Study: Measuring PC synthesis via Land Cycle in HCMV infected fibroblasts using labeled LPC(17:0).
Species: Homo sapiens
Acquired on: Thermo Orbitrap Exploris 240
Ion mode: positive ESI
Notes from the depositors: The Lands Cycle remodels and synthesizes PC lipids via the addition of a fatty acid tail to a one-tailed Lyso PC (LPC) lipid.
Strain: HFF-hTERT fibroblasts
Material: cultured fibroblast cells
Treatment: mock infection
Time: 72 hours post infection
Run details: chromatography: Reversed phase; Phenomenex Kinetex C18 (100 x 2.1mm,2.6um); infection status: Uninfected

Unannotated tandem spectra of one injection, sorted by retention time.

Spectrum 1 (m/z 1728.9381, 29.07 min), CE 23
idx;Product m/z;intensity
1;1342.9988;100
2;1431.4056;96
3;155.1321;92
4;563.1532;92
5;847.2310;88
6;939.7910;87
7;503.1194;83
8;451.4626;83
9;331.0375;82
10;263.8277;78

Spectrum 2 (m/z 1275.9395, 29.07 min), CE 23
idx;Product m/z;intensity
1;1211.3281;100
2;1221.8192;86
3;1023.6066;82
4;900.3481;81
5;482.5466;80
6;640.5686;80
7;232.9635;79
8;139.8330;72
9;217.2295;62

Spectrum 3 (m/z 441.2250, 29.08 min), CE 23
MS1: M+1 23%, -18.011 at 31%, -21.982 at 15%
idx;Product m/z;intensity
1;441.2242;100
2;333.0389;5
3;294.3345;5
4;430.0785;5
5;137.9265;5
6;206.1539;5
7;79.0215;4
8;104.0057;4
9;416.7502;4
10;118.8834;4

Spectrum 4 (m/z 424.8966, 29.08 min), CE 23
idx;Product m/z;intensity
1;328.2728;100
2;51.9158;98
3;67.9440;96
4;370.0257;94

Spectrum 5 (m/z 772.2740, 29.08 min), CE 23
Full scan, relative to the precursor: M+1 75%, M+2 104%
idx;Product m/z;intensity
1;80.9479;100
2;81.1123;68
3;321.0448;66
4;130.0587;55

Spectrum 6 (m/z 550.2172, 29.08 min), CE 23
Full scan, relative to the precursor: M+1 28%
idx;Product m/z;intensity
1;517.9402;100
2;543.2612;84
3;344.0989;83
4;324.2653;77

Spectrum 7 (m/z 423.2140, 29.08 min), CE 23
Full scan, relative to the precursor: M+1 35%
idx;Product m/z;intensity
1;423.2141;100
2;202.0656;17
3;256.7427;11
4;72.0452;9
5;51.9490;9
6;85.9384;8
7;275.1741;8

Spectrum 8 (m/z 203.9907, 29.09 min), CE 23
idx;Product m/z;intensity
1;203.9906;100
2;88.9783;22
3;53.0766;13
4;80.0750;12

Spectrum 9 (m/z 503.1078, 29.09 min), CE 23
idx;Product m/z;intensity
1;299.0615;100
2;415.0377;78
3;281.0512;44
4;312.8412;29
5;416.4268;29
6;492.0330;28
7;142.9462;28
8;238.8294;26
9;77.8776;24
10;164.9773;24

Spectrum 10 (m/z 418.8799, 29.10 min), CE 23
idx;Product m/z;intensity
1;202.0890;100
2;282.9063;68
3;388.9885;54
4;71.0929;52
5;62.0674;50

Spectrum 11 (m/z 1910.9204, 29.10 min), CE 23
idx;Product m/z;intensity
1;776.0887;100
2;205.5283;88
3;323.5013;84

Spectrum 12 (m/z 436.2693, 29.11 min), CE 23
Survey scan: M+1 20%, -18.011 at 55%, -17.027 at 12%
idx;Product m/z;intensity
1;432.1518;100
2;156.0196;99
3;133.0532;94

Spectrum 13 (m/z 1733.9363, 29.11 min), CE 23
idx;Product m/z;intensity
1;807.6536;100
2;336.1609;100
3;180.8570;97
4;646.7945;93
5;367.5013;90
6;437.8639;89
7;608.5968;82

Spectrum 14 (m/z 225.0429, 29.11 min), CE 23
idx;Product m/z;intensity
1;225.0435;100
2;210.2244;35
3;81.0658;35
4;196.1030;35
5;101.9177;32

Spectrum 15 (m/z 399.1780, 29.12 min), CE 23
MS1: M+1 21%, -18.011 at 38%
idx;Product m/z;intensity
1;399.1779;100
2;220.7918;3
3;359.7202;3
4;103.9235;3
5;69.0955;3
6;50.9058;2
7;102.9960;2

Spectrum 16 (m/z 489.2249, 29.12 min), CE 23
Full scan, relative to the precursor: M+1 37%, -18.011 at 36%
idx;Product m/z;intensity
1;489.2254;100
2;400.9859;9
3;87.0025;8
4;260.8514;8
5;176.8820;8

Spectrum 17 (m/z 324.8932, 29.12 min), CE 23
idx;Product m/z;intensity
1;69.8851;100
2;176.6462;99
3;90.7655;91
4;130.4237;88
5;54.2249;87
6;60.1559;84
7;109.8286;84
8;74.4616;77

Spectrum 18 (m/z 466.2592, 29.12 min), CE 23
idx;Product m/z;intensity
1;66.3928;100
2;377.5381;100
3;127.8916;99
4;55.2512;96
5;235.6910;95
6;185.1425;85
7;100.2901;84
8;111.7302;81
9;410.1299;77

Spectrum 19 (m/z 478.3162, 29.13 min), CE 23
idx;Product m/z;intensity
1;459.1247;100
2;211.7529;96
3;371.7619;96
4;459.2925;91
5;358.2875;90
6;119.0044;90
7;211.0210;86

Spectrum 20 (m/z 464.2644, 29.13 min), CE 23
idx;Product m/z;intensity
1;92.9799;100
2;234.2959;96
3;53.9585;92
4;94.1094;84

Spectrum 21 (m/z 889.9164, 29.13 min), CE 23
idx;Product m/z;intensity
1;107.9670;100
2;246.2827;79
3;508.9565;79
4;300.8958;74
5;160.0528;72
6;213.1959;64
7;249.9798;64
8;344.2139;63
9;171.9039;60
10;163.0115;60

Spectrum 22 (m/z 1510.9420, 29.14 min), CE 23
idx;Product m/z;intensity
1;227.3719;100
2;797.4545;96
3;192.3365;95
4;234.9878;92
5;428.6855;87
6;391.7249;78
7;452.8141;78
8;323.1706;74

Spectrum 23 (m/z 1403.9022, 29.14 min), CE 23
idx;Product m/z;intensity
1;327.0934;100
2;1342.3572;98
3;1076.4371;89
4;1120.2554;88

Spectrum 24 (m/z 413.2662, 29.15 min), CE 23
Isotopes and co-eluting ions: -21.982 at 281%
idx;Product m/z;intensity
1;413.2659;100
2;84.3569;26
3;82.4151;24
4;133.7885;23
5;60.2102;23
6;106.8408;22

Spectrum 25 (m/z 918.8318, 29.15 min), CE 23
idx;Product m/z;intensity
1;276.3372;100
2;107.9668;95
3;121.0707;92
4;240.1369;90

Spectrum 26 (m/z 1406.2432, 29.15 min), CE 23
idx;Product m/z;intensity
1;788.2764;100
2;598.8832;86
3;1176.1503;84
4;336.7492;80
5;269.8090;79
6;179.8344;78
7;310.8388;77
8;249.9420;74

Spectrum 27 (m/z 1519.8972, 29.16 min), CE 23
idx;Product m/z;intensity
1;954.9070;100
2;1344.4219;93
3;203.0709;91
4;1368.8707;89
5;287.6285;84
6;803.1228;84
7;287.6533;83

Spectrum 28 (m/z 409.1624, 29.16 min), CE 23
idx;Product m/z;intensity
1;409.1627;100
2;222.2754;21
3;158.9354;21
4;341.9783;19
5;199.0652;18

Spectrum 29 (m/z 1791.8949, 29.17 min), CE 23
idx;Product m/z;intensity
1;202.0887;100
2;490.4614;82
3;636.3423;62
4;226.0116;58
5;354.6726;56
6;390.1348;55
7;168.4324;54
8;897.2718;53
9;188.6788;52
10;783.6302;51

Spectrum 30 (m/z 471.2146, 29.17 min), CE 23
idx;Product m/z;intensity
1;471.2151;100
2;281.0189;57
3;94.9239;52
4;76.0678;47
5;211.0978;45
6;165.0258;44
7;120.9240;44
